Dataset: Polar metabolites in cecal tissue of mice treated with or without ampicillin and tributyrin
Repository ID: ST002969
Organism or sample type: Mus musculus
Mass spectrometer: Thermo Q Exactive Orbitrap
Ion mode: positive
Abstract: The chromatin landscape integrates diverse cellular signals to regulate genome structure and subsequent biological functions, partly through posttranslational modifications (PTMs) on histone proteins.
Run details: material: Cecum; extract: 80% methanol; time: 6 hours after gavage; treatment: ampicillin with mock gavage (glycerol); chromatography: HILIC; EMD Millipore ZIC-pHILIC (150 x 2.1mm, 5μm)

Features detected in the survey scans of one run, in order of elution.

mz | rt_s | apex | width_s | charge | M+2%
381.150 | 961 | 9.6e4 | 13 | - | -
213.094 | 961 | 7.4e4 | 26 | - | -
319.125 | 961 | 6.8e4 | 15 | - | -
639.125 | 961 | 1.9e5 | 15 | 1 | 6
536.079 | 961 | 1.3e5 | 11 | 1 | -
462.182 | 961 | 1.1e5 | 15 | 1 | 10
661.056 | 961 | 8.4e4 | 11 | 1 | -
204.148 | 963 | 7.0e4 | 21 | - | -
549.178 | 963 | 7.0e4 | 11 | 1 | -
114.091 | 965 | 5.1e5 | 13 | - | -
376.145 | 965 | 3.9e5 | 17 | 1 | -
359.118 | 965 | 3.3e5 | 17 | 1 | -
179.055 | 965 | 3.0e5 | 17 | - | -
296.064 | 965 | 2.3e5 | 13 | - | -
199.132 | 965 | 1.4e5 | 22 | - | -
353.134 | 965 | 1.2e5 | 22 | - | -
185.630 | 965 | 1.0e5 | 21 | - | -
114.055 | 965 | 7.8e4 | 32 | - | -
133.050 | 965 | 7.6e4 | 17 | - | -
264.108 | 965 | 6.4e4 | 13 | - | -
850.108 | 965 | 3.6e5 | 13 | 1 | 6
219.134 | 967 | 2.9e5 | 22 | - | -
395.109 | 967 | 2.1e5 | 19 | - | -
216.014 | 967 | 1.9e5 | 20 | - | -
197.066 | 967 | 1.3e5 | 17 | - | -
168.066 | 967 | 8.9e4 | 20 | - | -
255.064 | 967 | 7.6e4 | 9 | - | -
157.097 | 967 | 7.5e4 | 37 | - | -
519.127 | 967 | 3.6e5 | 22 | 1 | 4
570.155 | 967 | 2.4e5 | 13 | 1 | 6
656.098 | 967 | 1.4e5 | 17 | 1 | -
559.107 | 967 | 9.9e4 | 18 | - | -
867.132 | 967 | 7.8e4 | 15 | - | -
343.113 | 968 | 6.6e5 | 15 | - | -
423.131 | 968 | 4.8e5 | 18 | - | -
290.020 | 968 | 3.6e5 | 15 | - | -
137.046 | 968 | 3.2e5 | 7 | - | -
277.139 | 968 | 2.1e5 | 17 | - | -
195.017 | 968 | 1.8e5 | 15 | - | -
138.055 | 968 | 1.6e5 | 17 | - | -
405.068 | 968 | 1.3e5 | 13 | - | -
307.091 | 968 | 8.4e4 | 9 | - | -
231.988 | 968 | 8.4e4 | 22 | - | -
152.127 | 968 | 7.9e4 | 22 | - | -
845.150 | 969 | 7.8e5 | 13 | 1 | 7
483.046 | 969 | 2.3e5 | 13 | 1 | 4
325.102 | 970 | 3.6e5 | 18 | - | -
194.032 | 970 | 3.0e5 | 15 | - | -
133.074 | 970 | 1.6e5 | 17 | - | -
122.995 | 970 | 1.5e5 | 13 | - | -
123.979 | 970 | 1.4e5 | 13 | - | -
422.036 | 970 | 1.1e5 | 11 | - | -
167.045 | 970 | 7.4e4 | 15 | - | -
315.106 | 970 | 7.2e4 | 17 | - | -
445.061 | 971 | 3.2e5 | 18 | 1 | -
819.125 | 971 | 2.9e5 | 15 | 1 | 15
625.116 | 971 | 1.5e5 | 15 | 1 | -
616.046 | 971 | 1.4e5 | 15 | 1 | -
507.134 | 971 | 1.3e5 | 17 | 1 | -
461.035 | 971 | 1.3e5 | 18 | 1 | 9
324.059 | 972 | 7.1e5 | 15 | 1 | -
278.087 | 972 | 6.5e5 | 24 | 1 | -
72.986 | 972 | 3.8e5 | 24 | - | -
234.025 | 972 | 3.1e5 | 20 | - | -
274.092 | 972 | 1.6e5 | 17 | - | -
261.120 | 972 | 1.5e5 | 11 | - | -
247.129 | 972 | 8.9e4 | 17 | - | -
344.116 | 972 | 7.7e4 | 11 | - | -
209.139 | 972 | 7.6e4 | 9 | - | -
139.087 | 972 | 6.6e4 | 17 | - | -
450.128 | 972 | 5.1e5 | 18 | 1 | -
596.240 | 972 | 1.7e5 | 18 | 1 | 7
826.190 | 972 | 1.6e5 | 13 | 1 | 10
661.164 | 972 | 9.6e4 | 17 | 1 | -
301.152 | 974 | 4.0e5 | 20 | 1 | -
249.999 | 974 | 2.8e5 | 20 | - | -
386.180 | 974 | 1.0e5 | 15 | - | -
405.009 | 974 | 8.3e4 | 13 | - | -
227.125 | 974 | 6.6e4 | 19 | - | -
560.091 | 974 | 8.9e5 | 13 | 1 | 4
775.134 | 974 | 3.0e5 | 11 | 1 | 6
535.095 | 974 | 2.0e5 | 15 | 1 | -
771.126 | 974 | 1.4e5 | 15 | 1 | 8
664.172 | 974 | 1.2e5 | 17 | 1 | -
500.138 | 974 | 6.7e4 | 15 | 1 | -
292.103 | 976 | 2.0e5 | 19 | - | -
350.058 | 976 | 1.2e5 | 17 | - | -
564.098 | 976 | 6.2e5 | 13 | 1 | 3
112.050 | 978 | 3.6e5 | 45 | - | -
176.141 | 978 | 6.5e4 | 15 | - | -
705.118 | 978 | 1.4e5 | 11 | 1 | -
749.108 | 978 | 9.0e4 | 15 | 1 | -
137.046 | 979 | 5.8e5 | 15 | - | -
196.040 | 979 | 5.6e5 | 24 | - | -
276.156 | 979 | 4.4e5 | 19 | 1 | -
137.610 | 979 | 3.9e5 | 21 | - | -
114.091 | 979 | 3.8e5 | 11 | - | -
146.027 | 979 | 2.9e5 | 19 | - | -
139.098 | 979 | 2.6e5 | 175 | - | -
292.114 | 979 | 2.3e5 | 15 | - | -
245.042 | 979 | 1.8e5 | 15 | - | -
247.140 | 979 | 1.3e5 | 32 | - | -
138.112 | 979 | 8.9e4 | 9 | - | -
271.105 | 979 | 8.1e4 | 23 | - | -
187.071 | 979 | 6.5e4 | 13 | - | -
472.167 | 980 | 6.4e5 | 13 | 1 | 4
701.110 | 980 | 1.1e5 | 13 | 1 | -
454.156 | 980 | 7.8e4 | 13 | 1 | -
216.147 | 981 | 4.1e5 | 13 | 2 | -
187.628 | 981 | 2.1e5 | 21 | - | -
353.114 | 981 | 1.7e5 | 19 | - | -
274.212 | 981 | 1.3e5 | 19 | - | -
233.077 | 981 | 1.0e5 | 11 | - | -
333.166 | 981 | 9.4e4 | 19 | - | -
360.150 | 981 | 8.3e4 | 22 | - | -
241.049 | 981 | 8.1e4 | 15 | - | -
277.096 | 981 | 6.6e4 | 23 | - | -
220.004 | 981 | 6.5e4 | 19 | - | -
490.074 | 982 | 3.6e5 | 13 | 1 | 3
494.082 | 982 | 1.3e5 | 11 | 1 | -
601.196 | 982 | 1.2e5 | 19 | 1 | 6
617.167 | 982 | 9.3e4 | 23 | 1 | -
635.100 | 982 | 6.5e4 | 10 | - | -
193.132 | 983 | 9.4e4 | 17 | - | -
157.080 | 983 | 8.3e4 | 23 | - | -
469.107 | 984 | 1.4e5 | 15 | 1 | 9
631.094 | 984 | 7.6e4 | 11 | 1 | -
283.045 | 985 | 5.1e5 | 17 | - | -
115.063 | 985 | 2.7e5 | 49 | - | -
319.161 | 985 | 2.3e5 | 15 | - | -
291.130 | 985 | 1.5e5 | 17 | - | -
365.106 | 985 | 1.3e5 | 13 | - | -
89.071 | 985 | 1.1e5 | 152 | - | -
381.080 | 985 | 8.3e4 | 13 | - | -
438.172 | 985 | 7.2e4 | 21 | 1 | 16
705.185 | 985 | 6.0e5 | 15 | 1 | 13
484.277 | 985 | 5.0e5 | 17 | 1 | 6
569.057 | 985 | 9.3e4 | 23 | 1 | -
59.061 | 987 | 7.4e5 | 646 | 1 | -
61.040 | 987 | 3.1e5 | 141 | - | -
221.077 | 987 | 1.9e5 | 21 | - | -
186.124 | 987 | 1.2e5 | 19 | - | -
188.176 | 987 | 1.1e5 | 23 | - | -
305.027 | 987 | 9.1e4 | 15 | - | -
288.075 | 987 | 6.8e4 | 21 | - | -
519.180 | 987 | 8.7e4 | 23 | - | -
290.146 | 989 | 2.6e5 | 12 | - | -
399.145 | 989 | 1.4e5 | 17 | - | -
165.088 | 989 | 1.3e5 | 21 | - | -
346.048 | 989 | 8.0e4 | 10 | - | -
278.098 | 989 | 7.9e4 | 17 | - | -
401.061 | 989 | 7.5e4 | 14 | - | -
591.147 | 989 | 9.8e4 | 15 | 1 | 5
526.175 | 989 | 8.2e4 | 14 | 1 | -
250.051 | 991 | 5.8e5 | 15 | - | -
234.077 | 991 | 3.7e5 | 19 | - | -
164.008 | 991 | 3.4e5 | 17 | - | -
304.162 | 991 | 3.1e5 | 10 | - | -
309.166 | 991 | 3.0e5 | 12 | 1 | -
273.119 | 991 | 2.0e5 | 12 | - | -
179.982 | 991 | 1.4e5 | 15 | - | -
262.139 | 991 | 1.0e5 | 14 | - | -
341.181 | 991 | 6.7e4 | 16 | - | -
143.118 | 993 | 5.8e5 | 12 | - | -
114.091 | 993 | 4.3e5 | 28 | - | -
126.091 | 993 | 4.0e5 | 14 | 1 | -
106.050 | 993 | 2.6e5 | 15 | - | -
248.088 | 993 | 2.3e5 | 21 | - | -
235.092 | 993 | 2.0e5 | 16 | - | -
70.065 | 993 | 9.2e4 | 64 | - | -
147.076 | 995 | 4.4e5 | 93 | 1 | -
321.129 | 995 | 4.4e5 | 17 | 1 | -
144.982 | 995 | 4.2e5 | 200 | - | -
223.075 | 995 | 3.0e5 | 23 | - | -
122.081 | 995 | 1.7e5 | 116 | - | -
335.074 | 995 | 1.5e5 | 14 | - | -
363.176 | 995 | 7.5e4 | 19 | - | -
150.058 | 995 | 6.8e4 | 91 | - | -
367.135 | 997 | 1.4e5 | 19 | - | -
206.066 | 997 | 1.4e5 | 14 | - | -
72.986 | 1003 | 1.7e5 | 11 | - | -
213.639 | 1003 | 9.9e4 | 22 | - | -
538.225 | 1003 | 4.9e5 | 15 | 1 | 5
324.059 | 1004 | 5.0e5 | 19 | 1 | -
130.159 | 1004 | 3.6e5 | 37 | - | -
310.087 | 1004 | 2.2e5 | 58 | - | -
389.132 | 1004 | 1.6e5 | 17 | - | -
84.044 | 1004 | 1.6e5 | 9 | - | -
365.106 | 1004 | 9.6e4 | 13 | - | -
676.336 | 1005 | 1.3e5 | 23 | 2 | -
478.156 | 1005 | 1.1e5 | 19 | 1 | -
676.085 | 1005 | 7.8e4 | 17 | 2 | -
303.155 | 1006 | 2.3e5 | 22 | - | -
152.071 | 1006 | 1.2e5 | 116 | - | -
260.053 | 1006 | 6.7e4 | 17 | - | -
447.068 | 1007 | 8.7e5 | 15 | 1 | 3
571.056 | 1007 | 2.7e5 | 20 | - | -
646.195 | 1007 | 2.3e5 | 22 | 1 | -
760.403 | 1007 | 8.8e4 | 32 | 1 | -
608.240 | 1007 | 8.3e4 | 15 | 1 | 69
706.369 | 1007 | 6.9e4 | 13 | - | -
243.027 | 1008 | 2.4e5 | 24 | - | -
56.050 | 1008 | 1.4e5 | 58 | - | -
249.072 | 1008 | 1.2e5 | 15 | - | -
543.133 | 1008 | 6.3e5 | 20 | 1 | 7
570.805 | 1008 | 3.8e5 | 22 | 1 | -
482.171 | 1008 | 2.9e5 | 15 | 1 | -
571.306 | 1008 | 1.2e5 | 22 | - | -
309.095 | 1010 | 5.7e5 | 56 | 1 | 4
120.065 | 1010 | 5.3e5 | 106 | - | -
105.074 | 1010 | 3.7e5 | 168 | - | -
360.150 | 1010 | 2.7e5 | 18 | 1 | -
106.050 | 1010 | 2.4e5 | 50 | - | -
240.142 | 1010 | 1.1e5 | 132 | - | -
214.099 | 1010 | 1.1e5 | 104 | - | -
263.053 | 1010 | 8.3e4 | 11 | - | -
179.048 | 1010 | 7.5e4 | 35 | - | -
808.248 | 1010 | 5.3e5 | 20 | 1 | 10
570.554 | 1010 | 3.1e5 | 22 | 1 | -
760.738 | 1010 | 9.6e4 | 32 | 1 | -
674.815 | 1010 | 9.1e4 | 14 | 2 | -
135.102 | 1012 | 3.8e5 | 129 | - | -
303.119 | 1012 | 3.4e5 | 14 | 1 | -
247.104 | 1012 | 2.0e5 | 14 | - | -
162.076 | 1012 | 1.7e5 | 42 | - | -
285.121 | 1012 | 1.4e5 | 33 | - | -
109.028 | 1012 | 1.4e5 | 18 | - | -
343.124 | 1012 | 1.4e5 | 18 | - | -
243.158 | 1012 | 1.3e5 | 18 | 2 | -
437.134 | 1012 | 1.1e5 | 14 | 1 | -
256.166 | 1012 | 9.7e4 | 79 | - | -
190.157 | 1012 | 8.5e4 | 18 | - | -
213.094 | 1012 | 7.2e4 | 101 | - | -
771.296 | 1012 | 9.2e4 | 20 | 1 | -
712.287 | 1012 | 8.3e4 | 22 | - | -
708.189 | 1012 | 7.1e4 | 20 | - | -
239.139 | 1014 | 8.4e5 | 162 | - | -
130.086 | 1014 | 3.5e5 | 92 | - | -
325.113 | 1014 | 2.6e5 | 18 | - | -
180.087 | 1014 | 2.2e5 | 22 | - | -
72.985 | 1014 | 1.9e5 | 13 | - | -
97.028 | 1014 | 1.9e5 | 26 | - | -
145.050 | 1014 | 1.8e5 | 18 | - | -
163.060 | 1014 | 1.7e5 | 16 | - | -
126.055 | 1014 | 1.2e5 | 192 | - | -
247.048 | 1014 | 8.4e4 | 16 | - | -
264.071 | 1014 | 7.5e4 | 16 | - | -
397.145 | 1014 | 7.5e4 | 16 | - | -
504.192 | 1014 | 5.1e5 | 20 | - | -
458.151 | 1014 | 2.3e5 | 22 | - | -
603.153 | 1014 | 1.6e5 | 20 | 1 | -
667.227 | 1014 | 1.2e5 | 14 | 1 | -
709.255 | 1014 | 9.0e4 | 18 | - | -
482.197 | 1014 | 8.2e4 | 14 | 1 | -
440.140 | 1014 | 7.9e4 | 18 | - | -
692.245 | 1014 | 6.8e4 | 16 | 1 | -
86.060 | 1015 | 8.2e5 | 136 | - | -
342.140 | 1015 | 3.2e5 | 16 | 1 | -
85.028 | 1015 | 2.6e5 | 18 | - | -
127.039 | 1015 | 1.5e5 | 18 | - | -
253.122 | 1015 | 1.1e5 | 171 | - | -
336.104 | 1015 | 9.8e4 | 14 | - | -
132.066 | 1015 | 9.8e4 | 114 | - | -
233.150 | 1015 | 9.8e4 | 18 | - | -
142.086 | 1015 | 7.5e4 | 130 | - | -
710.252 | 1016 | 3.4e5 | 18 | 1 | 9
770.292 | 1016 | 2.4e5 | 22 | - | -
562.155 | 1016 | 2.4e5 | 18 | 1 | -
765.205 | 1016 | 1.6e5 | 22 | 1 | -
466.214 | 1016 | 7.6e4 | 18 | 1 | -
671.201 | 1016 | 6.5e4 | 16 | 1 | -
261.037 | 1017 | 1.2e5 | 29 | - | -
203.149 | 1017 | 1.1e5 | 20 | - | -
147.113 | 1017 | 1.0e5 | 33 | - | -
333.086 | 1017 | 7.4e4 | 48 | - | -
676.257 | 1017 | 1.8e5 | 14 | 1 | -
788.230 | 1017 | 1.0e5 | 16 | - | -
666.246 | 1017 | 8.7e4 | 18 | - | -
600.225 | 1019 | 1.6e5 | 16 | 1 | -
870.308 | 1019 | 1.0e5 | 39 | - | -
631.149 | 1019 | 9.3e4 | 16 | 1 | -
692.217 | 1019 | 7.2e4 | 22 | - | -
708.358 | 1021 | 7.5e5 | 18 | 2 | -
708.108 | 1021 | 4.9e5 | 16 | 2 | -
499.225 | 1021 | 4.2e5 | 20 | 1 | 4
202.647 | 1023 | 4.9e5 | 18 | - | -
329.098 | 1023 | 2.4e5 | 16 | 1 | -
298.187 | 1023 | 2.1e5 | 18 | 1 | -
298.059 | 1023 | 7.3e4 | 18 | - | -
233.124 | 1024 | 2.6e5 | 26 | 1 | -
72.986 | 1024 | 1.5e5 | 7 | - | -
244.191 | 1024 | 1.4e5 | 166 | - | -
380.112 | 1024 | 8.7e4 | 13 | - | -
275.076 | 1024 | 7.2e4 | 13 | - | -
383.130 | 1024 | 6.5e4 | 16 | - | -
194.085 | 1026 | 8.9e5 | 248 | - | -
214.091 | 1026 | 6.7e5 | 170 | 1 | -
84.044 | 1026 | 1.6e5 | 13 | - | -
319.161 | 1026 | 1.1e5 | 15 | - | -
338.342 | 1026 | 7.0e4 | 132 | - | -
428.213 | 1026 | 6.7e4 | 28 | - | -
150.058 | 1026 | 6.6e4 | 43 | - | -
529.188 | 1026 | 9.9e4 | 17 | - | -
191.066 | 1028 | 1.8e5 | 15 | - | -
529.971 | 1028 | 1.3e5 | 19 | 1 | 26
700.277 | 1028 | 8.6e4 | 15 | 1 | -
269.142 | 1030 | 7.1e4 | 15 | - | -
529.986 | 1030 | 2.3e5 | 17 | 1 | 4
545.959 | 1030 | 1.6e5 | 19 | 1 | 8
792.227 | 1030 | 1.1e5 | 17 | 1 | 16
570.999 | 1030 | 9.1e4 | 17 | 1 | 16
627.949 | 1030 | 7.0e4 | 17 | 1 | 18
124.039 | 1032 | 1.4e5 | 211 | - | -
262.140 | 1034 | 3.3e5 | 23 | 1 | -
72.985 | 1034 | 1.5e5 | 17 | - | -
304.162 | 1034 | 1.2e5 | 17 | - | -
134.081 | 1035 | 5.8e5 | 127 | 1 | -
276.196 | 1035 | 4.7e5 | 173 | 1 | -
422.036 | 1035 | 4.6e5 | 15 | 1 | -
290.146 | 1035 | 3.5e5 | 21 | 1 | -
84.044 | 1035 | 1.4e5 | 11 | - | -
289.114 | 1035 | 1.3e5 | 17 | - | -
298.115 | 1035 | 6.5e4 | 11 | - | -
655.277 | 1036 | 1.1e5 | 19 | 1 | 10
405.010 | 1037 | 4.6e5 | 15 | 1 | -
439.156 | 1037 | 1.9e5 | 25 | 1 | 5
605.019 | 1038 | 1.7e5 | 17 | 1 | 10
567.063 | 1038 | 1.3e5 | 17 | 1 | -
809.012 | 1038 | 1.3e5 | 13 | 1 | 7
152.057 | 1039 | 1.2e5 | 11 | - | -
589.045 | 1040 | 2.7e5 | 17 | 1 | 5
114.055 | 1041 | 7.2e4 | 17 | - | -
557.613 | 1041 | 9.9e4 | 15 | 2 | -
710.508 | 1041 | 8.4e4 | 27 | - | -
364.065 | 1043 | 7.3e5 | 17 | 1 | -
260.197 | 1043 | 3.8e5 | 19 | 1 | -
72.986 | 1043 | 1.6e5 | 17 | - | -
709.935 | 1043 | 3.3e5 | 31 | - | -
828.424 | 1043 | 1.2e5 | 25 | - | -
621.319 | 1043 | 1.0e5 | 31 | - | -
709.649 | 1043 | 9.9e4 | 33 | 1 | -
621.445 | 1043 | 9.1e4 | 31 | - | -
375.224 | 1045 | 6.3e5 | 15 | 1 | -
101.115 | 1045 | 9.7e4 | 178 | - | -
366.097 | 1045 | 9.0e4 | 15 | - | -
710.078 | 1045 | 3.2e5 | 31 | - | -
710.222 | 1045 | 2.3e5 | 34 | - | -
709.792 | 1045 | 2.3e5 | 29 | - | -
621.570 | 1045 | 7.0e4 | 27 | - | -
827.923 | 1047 | 1.1e5 | 31 | 3 | -
621.194 | 1047 | 7.2e4 | 29 | 2 | -
827.756 | 1047 | 6.5e4 | 23 | 3 | -
188.139 | 1049 | 4.3e5 | 21 | 1 | -
372.545 | 1049 | 1.2e5 | 15 | - | -
323.145 | 1049 | 8.0e4 | 19 | - | -
64.016 | 1049 | 6.5e4 | 63 | - | -
654.186 | 1049 | 7.7e5 | 14 | 1 | 10
710.365 | 1049 | 1.5e5 | 34 | - | -
612.181 | 1049 | 1.2e5 | 15 | 1 | 7
519.179 | 1049 | 6.6e4 | 63 | - | -
328.594 | 1051 | 1.4e5 | 14 | 2 | -
744.083 | 1051 | 6.2e5 | 15 | 1 | 7
319.114 | 1053 | 1.5e5 | 16 | - | -
177.051 | 1053 | 1.4e5 | 16 | - | -
561.208 | 1053 | 6.4e4 | 16 | 1 | -
538.084 | 1053 | 6.4e4 | 15 | 1 | -
278.064 | 1057 | 2.2e5 | 17 | - | -
243.027 | 1057 | 2.1e5 | 16 | - | -
283.019 | 1057 | 2.1e5 | 17 | - | -
72.985 | 1057 | 1.8e5 | 14 | - | -
225.016 | 1057 | 1.5e5 | 19 | - | -
62.060 | 1057 | 1.4e5 | 327 | - | -
298.993 | 1057 | 1.3e5 | 14 | - | -
270.072 | 1057 | 6.5e4 | 16 | - | -
90.055 | 1059 | 8.0e5 | 48 | - | -
123.594 | 1059 | 5.3e5 | 19 | - | -
261.037 | 1059 | 3.8e5 | 17 | - | -
319.150 | 1059 | 2.4e5 | 19 | - | -
243.074 | 1059 | 1.3e5 | 35 | - | -
247.178 | 1059 | 1.3e5 | 19 | - | -
56.050 | 1059 | 1.2e5 | 107 | - | -
127.039 | 1059 | 1.2e5 | 17 | - | -
98.984 | 1059 | 7.3e4 | 17 | - | -
124.096 | 1059 | 6.4e4 | 17 | - | -
315.158 | 1059 | 6.4e4 | 48 | - | -
349.135 | 1060 | 6.1e5 | 14 | 1 | -
151.035 | 1060 | 2.7e5 | 158 | 1 | -
189.135 | 1062 | 6.4e5 | 21 | 1 | -
320.109 | 1062 | 1.5e5 | 17 | - | -
142.948 | 1064 | 1.1e5 | 47 | - | -
846.309 | 1067 | 5.3e5 | 17 | 1 | 11
851.264 | 1067 | 4.6e5 | 17 | 1 | 11
242.990 | 1068 | 2.2e5 | 18 | - | -
310.169 | 1068 | 1.7e5 | 29 | - | -
867.238 | 1069 | 2.1e5 | 17 | 1 | 18
104.107 | 1070 | 3.6e5 | 88 | - | -
222.061 | 1070 | 2.2e5 | 16 | - | -
216.632 | 1070 | 1.4e5 | 23 | - | -
187.000 | 1070 | 1.3e5 | 19 | - | -
227.016 | 1070 | 1.1e5 | 16 | - | -
